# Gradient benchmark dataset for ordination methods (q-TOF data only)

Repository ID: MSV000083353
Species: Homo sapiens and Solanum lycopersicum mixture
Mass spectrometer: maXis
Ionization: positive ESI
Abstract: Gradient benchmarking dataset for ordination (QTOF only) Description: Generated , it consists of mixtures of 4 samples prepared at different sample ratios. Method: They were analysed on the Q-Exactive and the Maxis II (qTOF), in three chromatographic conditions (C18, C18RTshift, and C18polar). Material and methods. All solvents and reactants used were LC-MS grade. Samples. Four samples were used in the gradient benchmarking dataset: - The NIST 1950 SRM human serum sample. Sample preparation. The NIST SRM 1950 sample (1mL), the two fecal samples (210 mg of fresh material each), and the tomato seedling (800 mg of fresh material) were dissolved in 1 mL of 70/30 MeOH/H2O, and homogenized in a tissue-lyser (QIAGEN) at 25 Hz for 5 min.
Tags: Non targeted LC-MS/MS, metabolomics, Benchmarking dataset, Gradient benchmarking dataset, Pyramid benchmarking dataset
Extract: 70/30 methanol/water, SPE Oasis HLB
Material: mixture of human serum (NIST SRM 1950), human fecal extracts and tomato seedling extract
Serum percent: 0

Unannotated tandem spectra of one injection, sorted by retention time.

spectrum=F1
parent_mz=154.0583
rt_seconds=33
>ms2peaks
peak 80.0485 155, peak 108.0443 999, peak 109.0459 60, peak 110.0307 23
peak 136.0373 164
//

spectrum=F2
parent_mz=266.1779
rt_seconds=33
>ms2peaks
peak 84.0787 32, peak 112.1126 175, peak 117.0316 28, peak 122.0701 58
peak 123.0437 999, peak 123.0786 42, peak 124.0472 86, peak 129.1395 71
peak 135.0460 35, peak 136.0604 80, peak 137.0563 32, peak 144.0494 45
peak 145.0289 63, peak 150.0827 24, peak 163.0398 35, peak 165.0553 153
peak 177.0592 40, peak 178.0514 20, peak 222.1145 470, peak 223.1148 54
//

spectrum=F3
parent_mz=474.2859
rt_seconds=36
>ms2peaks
peak 123.0429 117, peak 165.0554 121, peak 222.1129 999, peak 223.1155 107
peak 236.1295 97, peak 293.1860 51, peak 456.2485 20, peak 457.2374 35
//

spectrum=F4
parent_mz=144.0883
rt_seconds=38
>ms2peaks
peak 89.0342 33, peak 90.0463 138, peak 91.0531 261, peak 103.0536 180
peak 105.0401 29, peak 113.0278 36, peak 114.0337 29, peak 115.0543 999
peak 116.0610 201, peak 117.0573 559, peak 118.0641 116, peak 126.0471 116
peak 127.0535 161, peak 128.0544 61, peak 129.0464 85, peak 134.0582 28
peak 140.0457 44, peak 142.0628 198
//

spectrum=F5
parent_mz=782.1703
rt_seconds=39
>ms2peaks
peak 144.0804 999, peak 145.0849 114, peak 161.1081 96, peak 622.0291 165
peak 623.0336 28
//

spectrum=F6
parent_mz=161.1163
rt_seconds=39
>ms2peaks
peak 89.0378 25, peak 91.0522 33, peak 103.0546 80, peak 115.0541 283
peak 116.0614 69, peak 117.0682 297, peak 118.0669 75, peak 127.0527 35
peak 128.0549 60, peak 142.0675 61, peak 143.0731 624, peak 144.0804 999
peak 145.0845 200, peak 146.0607 24, peak 155.0598 99, peak 156.0633 24
//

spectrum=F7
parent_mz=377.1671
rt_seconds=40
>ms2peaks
peak 123.0451 32, peak 131.9764 24, peak 133.9686 40, peak 144.0816 41
peak 146.0803 24, peak 147.9749 31, peak 172.0869 222, peak 187.0734 35
peak 190.0977 65, peak 198.0692 61, peak 200.0866 70, peak 211.1166 25
peak 214.1123 26, peak 216.0796 210, peak 218.0994 37, peak 219.1041 24
peak 222.1043 24, peak 241.0769 24, peak 243.0883 999, peak 244.0912 100
peak 248.0932 27, peak 268.1053 26, peak 272.1145 32, peak 295.9861 24
peak 335.1679 57, peak 337.1923 36, peak 355.1939 51, peak 359.1393 69
//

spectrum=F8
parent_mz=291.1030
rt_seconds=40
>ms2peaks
peak 111.0440 36, peak 115.0552 44, peak 119.0473 74, peak 120.0809 33
peak 123.0433 442, peak 127.0416 37, peak 133.0635 60, peak 135.0434 31
peak 137.0241 39, peak 137.0560 41, peak 139.0386 999, peak 140.0413 57
peak 143.0482 126, peak 147.0447 451, peak 159.0441 39, peak 161.0585 220
peak 163.0405 41, peak 165.0504 109, peak 177.0548 76, peak 179.0692 109
peak 189.0527 30, peak 201.1394 29, peak 203.0747 29, peak 204.1056 29
peak 207.0440 45, peak 207.0677 57, peak 225.1087 35, peak 244.1051 29
//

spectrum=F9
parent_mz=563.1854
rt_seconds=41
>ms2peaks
peak 107.0479 506, peak 119.0489 235, peak 123.0443 179, peak 139.0401 442
peak 147.0438 999, peak 151.0406 231, peak 165.0535 131, peak 167.0340 289
peak 171.0463 145, peak 179.0316 293, peak 187.0755 141, peak 189.0548 290
peak 227.0734 147, peak 231.0657 479, peak 233.0482 129, peak 243.0657 221
peak 245.0790 243, peak 255.0648 358, peak 257.0443 220, peak 267.0672 145
peak 273.0775 370, peak 275.0579 236, peak 285.0764 155, peak 287.0543 572
peak 291.0872 157, peak 299.0555 145, peak 393.0995 158, peak 409.0946 178
//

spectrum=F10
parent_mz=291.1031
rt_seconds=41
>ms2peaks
peak 111.0448 47, peak 115.0539 25, peak 119.0486 112, peak 120.0553 26
peak 123.0443 556, peak 124.0477 38, peak 136.0392 21, peak 137.0233 30
peak 137.0571 41, peak 139.0394 999, peak 140.0438 65, peak 143.0483 73
peak 147.0442 301, peak 148.0440 48, peak 149.0597 28, peak 151.0418 34
peak 151.0673 30, peak 159.0437 23, peak 160.0499 22, peak 161.0587 138
peak 162.0613 28, peak 163.0445 32, peak 165.0556 36, peak 177.0527 35
peak 179.0693 77, peak 189.0537 70, peak 207.0666 115, peak 208.0641 23
//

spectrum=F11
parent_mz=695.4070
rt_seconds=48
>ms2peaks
peak 139.0345 91, peak 143.1151 101, peak 171.0401 62, peak 182.9907 62
peak 221.1299 121, peak 222.1142 999, peak 223.1170 226, peak 231.0627 80
peak 257.0538 76, peak 293.1861 675, peak 294.1881 99, peak 335.1796 63
peak 457.2360 201, peak 458.2330 100, peak 531.3283 99, peak 622.0266 64
//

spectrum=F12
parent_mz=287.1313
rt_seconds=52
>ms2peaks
peak 145.0740 109, peak 146.0771 47, peak 146.1001 62, peak 147.0931 54
peak 157.0461 41, peak 157.0783 76, peak 158.0840 72, peak 159.0930 42
peak 170.0697 56, peak 172.0875 999, peak 173.1076 671, peak 174.1158 104
peak 183.0833 44, peak 186.1016 47, peak 189.1042 85, peak 190.0947 55
peak 198.0678 319, peak 198.0983 59, peak 200.0834 105, peak 201.1094 45
peak 216.0767 474, peak 216.1102 148, peak 217.1201 75, peak 226.0997 49
peak 243.0885 663, peak 244.1024 225, peak 245.0982 57, peak 269.1047 61
//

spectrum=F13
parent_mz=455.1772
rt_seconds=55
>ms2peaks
peak 107.0498 130, peak 115.0534 33, peak 139.0402 45, peak 143.0837 55
peak 181.0637 82, peak 199.0318 37, peak 199.0757 999, peak 200.0797 163
peak 226.0662 42, peak 228.0993 33, peak 239.0785 82, peak 296.0967 36
peak 349.0732 34, peak 349.1125 50
//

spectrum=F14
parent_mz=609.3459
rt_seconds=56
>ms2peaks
peak 120.0813 999, peak 169.0760 660, peak 351.1250 838
//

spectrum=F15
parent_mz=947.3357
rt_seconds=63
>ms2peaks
peak 147.0447 38, peak 331.0811 999, peak 332.0868 217, peak 333.0854 38
peak 493.1390 175, peak 622.0290 80, peak 747.1593 31, peak 785.2290 67
peak 786.2372 40
//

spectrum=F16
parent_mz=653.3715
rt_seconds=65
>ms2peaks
peak 339.2224 506, peak 371.9700 487, peak 601.9993 525, peak 622.0258 999
//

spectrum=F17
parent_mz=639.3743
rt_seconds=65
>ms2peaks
peak 129.1289 53, peak 150.0970 89, peak 219.1474 288, peak 220.1517 72
peak 222.1117 577, peak 223.1188 70, peak 290.9764 62, peak 291.1699 114
peak 292.1729 64, peak 293.1857 271, peak 294.1925 81, peak 312.9279 55
peak 329.1551 56, peak 393.9747 81, peak 455.9929 53, peak 457.2870 126
peak 518.0037 157, peak 540.0042 111, peak 541.0196 63, peak 582.0204 136
peak 601.9377 71, peak 602.0229 999, peak 603.0321 166, peak 603.3224 68
peak 619.9526 64, peak 621.3376 125, peak 622.3336 81, peak 623.3300 53
//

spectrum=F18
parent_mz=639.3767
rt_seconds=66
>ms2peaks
peak 120.0852 58, peak 150.0913 181, peak 219.1508 482, peak 220.1510 81
peak 222.1132 999, peak 223.1140 102, peak 228.0700 56, peak 291.1700 154
peak 293.1898 403, peak 294.1895 66, peak 385.2153 95, peak 401.2095 126
peak 439.2672 191, peak 440.2748 91, peak 455.9841 70, peak 457.2872 182
peak 518.0002 102, peak 520.0154 63, peak 540.0015 71, peak 562.0012 69
peak 582.0143 91, peak 601.9282 57, peak 602.0270 798, peak 603.0161 80
peak 603.3145 103, peak 621.3277 171, peak 622.0219 77, peak 622.3129 118
//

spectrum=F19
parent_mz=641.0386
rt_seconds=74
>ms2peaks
peak 123.0385 44, peak 150.0874 59, peak 219.1520 103, peak 222.1120 112
peak 223.1117 42, peak 291.1631 66, peak 293.1875 159, peak 339.2278 44
peak 393.9774 39, peak 455.9800 112, peak 518.0065 97, peak 533.1409 40
peak 537.9888 48, peak 543.0183 42, peak 562.0122 62, peak 582.0084 124
peak 602.0240 999, peak 603.0281 172, peak 621.3389 44, peak 622.0082 77
peak 639.3438 87
//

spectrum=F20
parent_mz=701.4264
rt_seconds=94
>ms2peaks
peak 137.0206 216, peak 582.0248 340, peak 622.0245 386, peak 644.0100 999
//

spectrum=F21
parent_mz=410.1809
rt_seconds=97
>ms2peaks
peak 126.0234 88, peak 135.0627 106, peak 149.9709 89, peak 181.0743 79
peak 204.9847 84, peak 222.1118 73, peak 254.0836 159, peak 259.0840 111
peak 260.1075 85, peak 272.0906 280, peak 273.0707 83, peak 281.0605 88
peak 284.0710 96, peak 285.1004 534, peak 286.1133 160, peak 339.2178 255
peak 340.2180 84, peak 357.2326 162, peak 374.1361 242, peak 375.1403 78
peak 392.1009 134, peak 392.1519 999, peak 393.1576 102
//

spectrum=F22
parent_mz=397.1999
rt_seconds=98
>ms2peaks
peak 115.9591 135, peak 118.0628 144, peak 123.0456 50, peak 131.9771 226
peak 133.9704 273, peak 146.0978 58, peak 147.1058 54, peak 151.9781 129
peak 164.0747 112, peak 180.1021 98, peak 182.0460 96, peak 183.0527 55
peak 190.0863 724, peak 191.0856 65, peak 199.0757 49, peak 247.9355 54
peak 248.0996 154, peak 266.1055 71, peak 296.9454 51, peak 303.1794 63
peak 308.8879 50, peak 313.9391 63, peak 335.1578 78, peak 337.2096 77
peak 339.2155 112, peak 351.1338 89, peak 351.1706 999, peak 373.9641 64
//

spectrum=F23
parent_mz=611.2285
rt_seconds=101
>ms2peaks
peak 129.0548 58, peak 147.0613 43, peak 153.0176 254, peak 154.0190 40
peak 163.0366 27, peak 164.0687 29, peak 168.1025 27, peak 171.0244 54
peak 177.0530 157, peak 195.0294 48, peak 219.0228 29, peak 263.0557 111
peak 264.0557 31, peak 303.0861 999, peak 304.0891 202, peak 305.0822 44
peak 327.0920 31, peak 558.0151 37, peak 609.2746 39
//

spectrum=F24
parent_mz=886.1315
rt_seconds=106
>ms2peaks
peak 265.0373 83, peak 265.0705 999, peak 266.0095 54, peak 266.0679 122
peak 337.1980 52, peak 622.0348 101, peak 623.0231 58, peak 644.0122 609
peak 645.0112 73, peak 884.5215 63
//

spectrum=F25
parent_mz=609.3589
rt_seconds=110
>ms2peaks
peak 120.0803 30, peak 123.0417 96, peak 129.1413 27, peak 147.0489 31
peak 165.0552 21, peak 189.1406 36, peak 207.1469 34, peak 221.1270 28
peak 222.1129 999, peak 223.1159 97, peak 236.1294 21, peak 293.1855 193
peak 294.1885 51, peak 295.1930 22, peak 303.0884 22, peak 334.1560 21
peak 371.1946 88, peak 414.0982 20, peak 427.2169 22, peak 427.2759 69
peak 428.2811 23, peak 581.3338 26, peak 591.3170 53, peak 592.3043 47
peak 607.3191 27
//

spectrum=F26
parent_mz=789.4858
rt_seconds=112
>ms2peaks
peak 130.0611 634, peak 147.0462 801, peak 167.1162 525, peak 230.1132 500
peak 293.1115 634, peak 331.0791 525, peak 538.9803 506, peak 602.0081 506
peak 622.0266 999, peak 787.4149 500
//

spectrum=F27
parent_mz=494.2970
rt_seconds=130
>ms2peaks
peak 91.0620 206, peak 111.0461 199, peak 121.1080 221, peak 133.0841 303
peak 139.0310 241, peak 144.0801 999, peak 151.0424 594, peak 171.0214 231
peak 202.0871 286, peak 207.0535 241, peak 217.0888 211, peak 221.1404 219
peak 229.0760 194, peak 247.0814 256, peak 251.0715 231, peak 265.0943 219
peak 271.0956 209, peak 309.1507 234, peak 322.0708 206, peak 331.1659 263
peak 355.1233 201, peak 386.0813 199, peak 492.2494 311
//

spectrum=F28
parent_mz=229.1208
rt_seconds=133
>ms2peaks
peak 91.0545 100, peak 107.0524 77, peak 118.0646 41, peak 130.0648 30
peak 132.0768 30, peak 135.0827 33, peak 136.9539 45, peak 137.0596 31
peak 157.0760 105, peak 159.0929 483, peak 160.0964 102, peak 171.0801 220
peak 172.0833 42, peak 173.0953 44, peak 174.1041 75, peak 175.0894 71
peak 176.0985 41, peak 186.0651 47, peak 186.1026 999, peak 187.1059 127
peak 188.0931 37, peak 188.1181 30, peak 201.1160 195, peak 202.1172 53
peak 212.9872 33
//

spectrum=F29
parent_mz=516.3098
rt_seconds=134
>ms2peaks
peak 89.0540 285, peak 105.0708 363, peak 119.0883 290, peak 121.0973 333
peak 133.0832 318, peak 135.1128 522, peak 147.0498 298, peak 147.1158 560
peak 159.1186 502, peak 173.1339 961, peak 175.0949 356, peak 175.1529 361
peak 177.1138 625, peak 185.1307 348, peak 187.1473 989, peak 189.1282 333
peak 191.1434 421, peak 201.1647 999, peak 203.1458 315, peak 221.1389 487
peak 227.0987 371, peak 235.1327 348, peak 249.1510 277, peak 389.0948 494
peak 391.3011 469, peak 409.3101 759, peak 437.2994 414, peak 513.2761 421
//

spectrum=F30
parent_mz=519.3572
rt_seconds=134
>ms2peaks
peak 119.0842 187, peak 131.0840 206, peak 133.1010 374, peak 145.0986 221
peak 147.1148 528, peak 161.1327 180, peak 163.1510 325, peak 173.1336 387
peak 175.1497 386, peak 185.1327 346, peak 187.1475 980, peak 188.1547 215
peak 189.1258 382, peak 189.1655 323, peak 191.1427 515, peak 199.1469 201
peak 201.1659 999, peak 203.1460 344, peak 221.1564 264, peak 229.1589 205
peak 231.1370 179, peak 235.1351 407, peak 391.3041 342, peak 409.3072 370
peak 427.3192 207, peak 437.3101 307, peak 455.3187 277, peak 516.7836 207
//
